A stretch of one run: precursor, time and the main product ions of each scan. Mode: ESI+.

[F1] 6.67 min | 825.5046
          MZ        I [%]
-------------------------
     89.0572          3.9
    133.0859          6.6
    227.1972          2.0
    307.2613         12.6
    308.2676          3.3
    759.4629          3.0
    822.5150          3.8
    822.9972          3.1
    823.4848          8.5
    823.9814          2.6
    825.5139        100.0

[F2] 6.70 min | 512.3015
          MZ        I [%]
-------------------------
     95.0860         18.5
    105.0323         57.4
    122.0605         10.2
    137.1317        100.0
    148.0388         28.2
    149.0230         55.1
    154.1574         30.7
    166.0509         20.0
    213.1831         13.4
    258.1841         19.0
    284.1633         26.2
    302.1736         14.6
    405.2223         14.0
    430.2136         13.5
    448.2224         35.5
    449.2158         13.2
    466.2315         13.2
    512.2993         14.2

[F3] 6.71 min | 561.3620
          MZ        I [%]
-------------------------
    371.1658          3.9
    559.3219          9.1
    561.3589        100.0

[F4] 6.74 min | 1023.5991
          MZ        I [%]
-------------------------
    122.0589          6.2
    258.1869          9.0
    302.1743          4.7
    466.2322          5.1
    558.3801          6.6
    704.4281          5.0
    748.4044          8.6
    766.4169          9.0
    902.5455          9.1
    903.5376          6.0
   1023.5975        100.0

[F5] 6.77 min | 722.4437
          MZ        I [%]
-------------------------
     89.0600          1.6
    133.0878          3.4
    175.0973          1.5
    177.1112          1.8
    245.2288          1.5
    277.0961          1.6
    307.2625         13.4
    308.2673          4.8
    568.7927          1.5
    634.3905          2.7
    634.8954          1.8
    656.4060         11.8
    656.9013          7.3
    657.4036          2.4
    665.3900          1.6
    719.4453          2.3
    719.9308          1.7
    722.4414        100.0

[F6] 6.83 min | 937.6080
          MZ        I [%]
-------------------------
    133.0866          0.6
    307.2629          2.5
    308.2652          1.1
    935.5897          0.7
    937.6080        100.0

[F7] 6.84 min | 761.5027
          MZ        I [%]
-------------------------
    307.2639          0.6
    761.5028        100.0

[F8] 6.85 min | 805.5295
          MZ        I [%]
-------------------------
    307.2642          0.9
    308.2682          0.8
    805.5294        100.0

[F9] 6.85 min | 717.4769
          MZ        I [%]
-------------------------
    307.2611          0.6
    717.4766        100.0

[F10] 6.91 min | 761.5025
          MZ        I [%]
-------------------------
    133.0819          0.6
    227.1982          0.7
    308.2660          0.7
    761.5026        100.0

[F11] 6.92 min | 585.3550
          MZ        I [%]
-------------------------
     89.0599          1.5
    133.0848          2.0
    144.0758          0.5
    177.1122          0.8
    227.2001         26.0
    228.2035          4.2
    377.2144          0.6
    519.3148          1.3
    519.8177          0.7
    558.0208          0.6
    582.3434          1.9
    582.8454          1.3
    585.3532        100.0

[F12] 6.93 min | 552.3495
          MZ        I [%]
-------------------------
     89.0594          3.9
    133.0855          5.0
    177.1123          2.3
    189.0455          1.9
    227.2001        100.0
    228.2027         18.8
    233.0692          2.5
    277.0952          1.9
    333.1896          3.7
    377.2169          2.8
    497.3027          2.4
    505.2840          4.0
    519.3137         16.1
    519.8163          9.7
    520.3162          5.6
    520.8212          2.5
    527.2941          4.8
    527.7992          1.9

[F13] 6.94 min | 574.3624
          MZ        I [%]
-------------------------
     89.0590          5.6
    133.0862          4.1
    227.2002        100.0
    228.2043         18.6
    233.0685          9.8
    251.0805          5.5
    277.0958          9.2
    505.2817          6.6
    519.3171         18.6
    519.8106          5.6
    527.2972         12.7
    527.7954          8.2
    541.3257         45.7
    541.8278         27.4
    542.3314         12.4
    542.8305          4.9
    549.3120         12.8
    549.8127          5.4

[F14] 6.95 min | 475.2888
          MZ        I [%]
-------------------------
     89.0595          5.5
     95.0849          1.7
    109.1005          1.1
    133.0854          5.0
    174.0715          2.3
    177.1117          1.2
    196.0849          3.0
    218.0971          1.9
    227.2000        100.0
    228.2036         16.8
    229.2061          1.9
    233.0692          1.6
    240.1126          1.1
    277.0943          1.2
    472.2775          6.0
    472.7817          4.4
    473.2801          1.6
    475.2873         95.6

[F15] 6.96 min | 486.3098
          MZ        I [%]
-------------------------
     89.0591          3.7
     95.0856          1.4
    109.1007          1.1
    133.0850          3.4
    177.1115          1.9
    183.1737          1.0
    227.1999        100.0
    228.2032         17.1
    229.2063          1.8
    233.0687          1.2
    277.0951          1.1
    289.1618          1.3
    333.1883          4.6
    377.2137          2.8
    399.2331          1.0
    453.2750          1.1

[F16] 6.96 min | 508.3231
          MZ        I [%]
-------------------------
     89.0599          3.0
     95.0843          1.7
    133.0846          3.6
    189.0422          2.1
    207.0528          1.5
    227.2003        100.0
    228.2030         13.2
    229.2063          2.3
    233.0687          4.0
    251.0798          2.3
    277.0939          2.6
    333.1900          2.3
    377.2145          2.8
    461.2536          3.0
    461.7545          2.4
    475.2858          2.5
    475.7874          1.9
    483.2686          4.5

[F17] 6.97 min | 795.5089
          MZ        I [%]
-------------------------
    227.1999          1.4
    228.2034          0.9
    795.5095        100.0

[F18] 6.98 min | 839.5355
          MZ        I [%]
-------------------------
    227.1999          1.8
    228.2038          1.0
    839.5356        100.0

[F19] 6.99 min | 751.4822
          MZ        I [%]
-------------------------
    227.2001          1.0
    228.2031          0.7
    751.4832        100.0

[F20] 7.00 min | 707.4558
          MZ        I [%]
-------------------------
    227.2001          1.1
    228.2039          0.7
    707.4569        100.0

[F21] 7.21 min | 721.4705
          MZ        I [%]
-------------------------
    101.0605          2.6
    133.0842          3.2
    307.2623         24.5
    308.2647          4.3
    349.2346         14.2
    350.2415          2.2
    396.0951          2.3
    719.4413          9.4
    719.4849          4.4
    721.4680        100.0

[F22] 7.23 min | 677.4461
          MZ        I [%]
-------------------------
     89.0609          2.0
    227.2006          1.4
    307.2635         15.4
    308.2626          1.7
    382.7347          2.1
    674.4065          2.4
    675.4211          3.9
    677.4443        100.0

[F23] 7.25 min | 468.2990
          MZ        I [%]
-------------------------
     80.9482          4.2
     89.0586          3.6
    133.0847          5.0
    227.2051          4.5
    241.2184          3.3
    303.2323          5.5
    465.2897          6.5
    468.2984        100.0

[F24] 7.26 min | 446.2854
          MZ        I [%]
-------------------------
     89.0592          3.5
    102.0671          5.3
    159.1141          3.5
    177.1136          4.0
    443.2968         10.5
    443.7760          3.2
    444.3023          4.0
    446.2849        100.0

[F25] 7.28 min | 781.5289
          MZ        I [%]
-------------------------
     89.0593          0.8
    133.0858          0.6
    303.2255          0.5
    307.2634          1.0
    781.5286        100.0

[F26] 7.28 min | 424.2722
          MZ        I [%]
-------------------------
    324.3292         49.0
    424.2697        100.0

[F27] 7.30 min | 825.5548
          MZ        I [%]
-------------------------
    133.0882          6.1
    161.1302         10.7
    177.1100         10.6
    303.2318         19.7
    307.2700          5.5
    693.4709          5.7
    823.4521          6.2
    824.0096         10.3
    825.5543        100.0

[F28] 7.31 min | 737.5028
          MZ        I [%]
-------------------------
     89.0587          1.3
    133.0865          1.0
    161.1332          1.0
    177.1130          1.1
    303.2324          6.5
    304.2403          0.8
    307.2664          1.9
    569.3105          1.1
    694.0798          2.1
    694.4067          1.2
    735.4496          0.9
    737.5032        100.0

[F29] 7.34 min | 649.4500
          MZ        I [%]
-------------------------
    133.0850          1.8
    303.2339          2.0
    307.2580          1.3
    393.2982          2.9
    533.1272          1.1
    646.3771          1.5
    649.4495        100.0

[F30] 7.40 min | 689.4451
          MZ        I [%]
-------------------------
    133.0837          1.9
    687.4283          3.6
    689.4461        100.0

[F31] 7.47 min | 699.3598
          MZ        I [%]
-------------------------
     89.0584          1.0
    133.0843          1.4
    140.0678          0.9
    149.0490          0.9
    177.1112          1.3
    227.1983          0.9
    307.2701          2.5
    569.3122          1.1
    611.0250          1.2
    640.7100          1.0
    654.7212          2.5
    655.0484          0.8
    655.3857          1.5
    684.0608          1.0
    696.4156          1.0
    696.9128          0.9
    697.4210          0.9
    699.3601        100.0

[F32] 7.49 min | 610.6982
          MZ        I [%]
-------------------------
     89.0600          8.7
     95.0845          7.3
    133.0871          9.2
    147.0460         10.7
    177.1140          8.6
    227.2007         44.8
    305.2525          4.9
    307.2621         33.4
    308.2668          5.5
    437.2424          5.6
    567.3392          6.8
    569.3112          6.9
    581.3105          4.9
    596.0095          4.9
    608.3921          5.2
    608.6718          5.7
    609.0281         12.2
    610.6954        100.0

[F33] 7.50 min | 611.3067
          MZ        I [%]
-------------------------
     89.0585          1.0
    133.0849          1.2
    147.0460          0.8
    147.1157          0.7
    149.0435          0.6
    177.1105          0.9
    227.2024          2.1
    228.2029          0.9
    307.2644          3.0
    437.2376          0.7
    525.2901          0.6
    569.3162          0.7
    607.8888          0.8
    609.0146          0.5
    609.4111          0.5
    611.3071        100.0

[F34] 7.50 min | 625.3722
          MZ        I [%]
-------------------------
    289.9420          1.1
    331.9536          1.9
    351.9614          1.2
    393.9716          2.8
    413.9771          2.1
    415.9717          1.5
    455.9875          2.1
    475.9929          2.7
    477.9891          5.2
    540.0055         12.0
    541.0090          2.5
    558.0154          3.6
    622.0286        100.0
    623.0320         25.2
    625.3713          5.0

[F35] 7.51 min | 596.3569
          MZ        I [%]
-------------------------
     89.0585         12.4
     95.0841          5.5
    109.0996          5.2
    123.1181          4.7
    133.0869          6.6
    144.0781          5.2
    227.1987         19.0
    245.2256          4.8
    307.2637         24.3
    393.2087          4.6
    437.2318          4.9
    481.2617          4.6
    525.2881          5.4
    569.3118          5.0
    581.3164          3.7
    593.8549          3.5
    594.3462          5.6
    596.3528        100.0

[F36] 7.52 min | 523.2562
          MZ        I [%]
-------------------------
     95.0835          0.6
    132.9881          0.5
    227.1969          1.0
    255.2316          1.3
    523.2548        100.0

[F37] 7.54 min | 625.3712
          MZ        I [%]
-------------------------
    331.9549          1.6
    351.9592          1.7
    393.9706          3.5
    413.9783          2.0
    415.9734          2.0
    455.9875          2.1
    457.9822          1.1
    475.9923          3.3
    477.9887          4.5
    540.0057         12.6
    541.0096          2.1
    558.0167          4.8
    622.0292        100.0
    623.0316         27.1
    625.3719          1.5

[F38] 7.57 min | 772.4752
          MZ        I [%]
-------------------------
     89.0603          3.1
     95.0866          1.4
    123.1153          0.7
    133.0853          4.7
    137.1326          0.7
    177.1134          2.2
    302.2446          0.8
    307.2633         17.9
    308.2661          3.1
    309.2789          1.1
    525.2889          0.8
    613.3472          0.7
    706.4316          1.3
    706.9343          1.1
    769.4588          2.3
    769.9664          1.4
    770.4562          1.5
    772.4705        100.0

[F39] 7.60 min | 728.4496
          MZ        I [%]
-------------------------
     81.0719          0.8
     87.0440          0.6
     89.0602          4.6
     95.0850          0.7
    109.1004          1.2
    133.0870          4.4
    134.0888          0.7
    177.1138          0.9
    245.2270          1.2
    307.2647         14.9
    308.2686          2.4
    309.2782          1.0
    525.2913          0.6
    662.4038          1.6
    725.4364          1.6
    725.9451          1.6
    726.4460          1.2
    728.4482        100.0

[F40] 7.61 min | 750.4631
          MZ        I [%]
-------------------------
     89.0578          1.5
    123.1181          1.2
    133.0866          3.6
    140.0733          1.0
    307.2656          9.2
    308.2713          3.1
    482.2646          1.1
    626.3495          0.9
    662.9092          1.2
    684.4250          3.4
    684.9259          2.9
    685.4176          1.0
    747.4529          3.5
    747.9440          1.9
    748.4473          1.2
    750.4600        100.0

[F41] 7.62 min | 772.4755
          MZ        I [%]
-------------------------
     89.0601          2.3
    133.0872         18.7
    177.1134          7.5
    227.2037          3.2
    255.2332        100.0
    256.2362         15.0
    307.2645         11.2
    308.2700          2.5
    662.4216          3.7
    684.9188          4.7
    706.4325         16.0
    706.9290          5.3
    707.4385          4.5
    707.9407          2.2
    757.5317          4.0
    772.4739         84.5

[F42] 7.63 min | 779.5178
          MZ        I [%]
-------------------------
     89.0610          0.7
    133.0859          1.1
    255.2340          1.1
    256.2339          0.5
    305.2496          3.7
    307.2683          0.6
    507.2783          0.6
    750.4540          0.7
    779.5173        100.0

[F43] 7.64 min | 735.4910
          MZ        I [%]
-------------------------
    255.2340          0.6
    256.2353          0.5
    507.2709          0.9
    706.4332          1.0
    735.4909        100.0

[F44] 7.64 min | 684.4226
          MZ        I [%]
-------------------------
     89.0592          4.0
     95.0815          2.2
    131.0676          1.9
    133.0863          8.0
    177.1126          5.2
    227.2010          3.0
    255.2322         57.9
    256.2381         11.4
    279.1487          1.9
    307.2662         10.6
    308.2688          3.2
    507.2717         17.7
    508.2761          6.4
    684.4183        100.0

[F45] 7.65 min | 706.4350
          MZ        I [%]
-------------------------
    133.0851          6.8
    307.2614         11.3
    308.2700          4.3
    507.2778          5.1
    640.3925          4.4
    640.8975          4.0
    644.0080          4.3
    706.4319        100.0

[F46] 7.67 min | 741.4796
          MZ        I [%]
-------------------------
    133.0845          0.7
    257.2268          1.4
    305.2529          0.9
    306.2512          0.7
    307.2631          2.3
    308.2687          0.7
    329.2486          3.4
    535.2810          0.7
    536.2869          0.9
    549.2769          0.7
    738.4397          0.8
    738.5059          1.1
    738.9609          0.7
    741.4799        100.0

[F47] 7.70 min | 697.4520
          MZ        I [%]
-------------------------
     89.0579          3.5
    133.0852          3.7
    257.2266          5.9
    307.2650          4.0
    329.2483          7.5
    694.4283          5.0
    695.4126          3.3
    697.4531        100.0

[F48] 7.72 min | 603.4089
          MZ        I [%]
-------------------------
    283.2628          4.7
    305.2476          3.3
    307.2629          1.6
    505.3486          2.3
    601.3383          1.6
    603.4101        100.0

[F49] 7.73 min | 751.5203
          MZ        I [%]
-------------------------
    751.5203        100.0

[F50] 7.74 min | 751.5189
          MZ        I [%]
-------------------------
    283.2654          1.0
    751.5198        100.0

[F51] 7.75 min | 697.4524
          MZ        I [%]
-------------------------
     85.1010          1.3
    103.0740          4.8
    133.0865          2.1
    147.0998          1.5
    169.2006          1.1
    177.1135          2.6
    227.2033          1.5
    283.2602          3.1
    306.2571          1.4
    655.3978          1.5
    694.4282          8.1
    694.9390          4.2
    695.4291          4.6
    695.9269          1.9
    697.4515        100.0

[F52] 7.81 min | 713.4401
          MZ        I [%]
-------------------------
     89.0625          2.6
    133.0844          1.7
    254.8267          1.6
    281.2477         10.9
    283.2619          6.0
    284.2680          1.4
    307.2644          8.2
    711.4660          6.1
    713.4378        100.0

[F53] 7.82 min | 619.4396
          MZ        I [%]
-------------------------
    269.9343          1.0
    289.9433          1.2
    329.9586          0.8
    331.9531          1.8
    351.9599          1.7
    373.9639          0.8
    393.9704          3.6
    395.9659          1.0
    413.9762          2.5
    415.9708          2.1
    455.9881          3.6
    457.9834          1.3
    475.9940          4.5
    477.9906          6.8
    540.0063         18.8
    541.0085          1.6
    558.0178          5.2
    619.4396        100.0

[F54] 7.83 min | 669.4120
          MZ        I [%]
-------------------------
     89.0578          0.6
     95.0843          1.4
    133.0855          1.6
    144.0769          1.3
    177.1116          0.7
    196.0830          0.5
    281.2462          1.7
    283.2603          1.3
    284.2685          0.5
    307.2620          6.9
    308.2662          1.4
    479.3289          0.7
    666.4070          0.6
    667.4387          1.6
    669.4112        100.0

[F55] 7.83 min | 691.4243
          MZ        I [%]
-------------------------
    107.0852          2.4
    133.0833          3.7
    177.1107          3.2
    283.2641          3.5
    305.2493          5.6
    307.2641         11.5
    308.2642          2.4
    519.2758          2.8
    520.2666          2.4
    625.3887          6.1
    625.8796          4.1
    626.3809          3.8
    647.8966          3.4
    688.4130          2.5
    691.4242        100.0

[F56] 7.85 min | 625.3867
          MZ        I [%]
-------------------------
    133.0859          1.1
    289.9422          1.2
    307.2625          2.6
    331.9523          1.9
    351.9590          1.1
    393.9709          3.3
    413.9753          2.0
    415.9723          2.2
    455.9872          2.7
    457.9797          1.1
    475.9927          3.1
    477.9886          5.4
    540.0068         13.9
    541.0074          3.0
    558.0167          4.2
    622.0283        100.0
    623.0322         26.5
    625.3846         48.8

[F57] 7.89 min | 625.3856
          MZ        I [%]
-------------------------
    331.9527          1.8
    351.9595          1.3
    393.9701          2.8
    413.9775          1.8
    415.9741          1.6
    455.9877          2.2
    475.9953          2.2
    477.9904          4.7
    540.0060         12.5
    541.0084          2.3
    558.0167          3.9
    622.0295        100.0
    623.0326         27.2
    625.3854          3.6

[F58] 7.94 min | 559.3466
          MZ        I [%]
-------------------------
    107.0838          1.2
    307.2651          4.6
    308.2642          1.6
    309.2804          1.1
    493.3030          2.0
    493.8169          1.3
    515.3220          1.2
    556.3376          1.4
    559.3456        100.0

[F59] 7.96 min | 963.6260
          MZ        I [%]
-------------------------
    307.2627          1.8
    308.2664          1.5
    963.6251        100.0

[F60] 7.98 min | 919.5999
          MZ        I [%]
-------------------------
    307.2643          1.1
    308.2666          0.9
    919.6005        100.0

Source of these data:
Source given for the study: Marine Sediment
MS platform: impact
Extract: 50% methanol
Method: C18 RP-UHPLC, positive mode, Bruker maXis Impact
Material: marine reef sediment
Data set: SEED Sediment Samples Dec 2018
Tags: Marine Sediment, Reef, Soil
Repository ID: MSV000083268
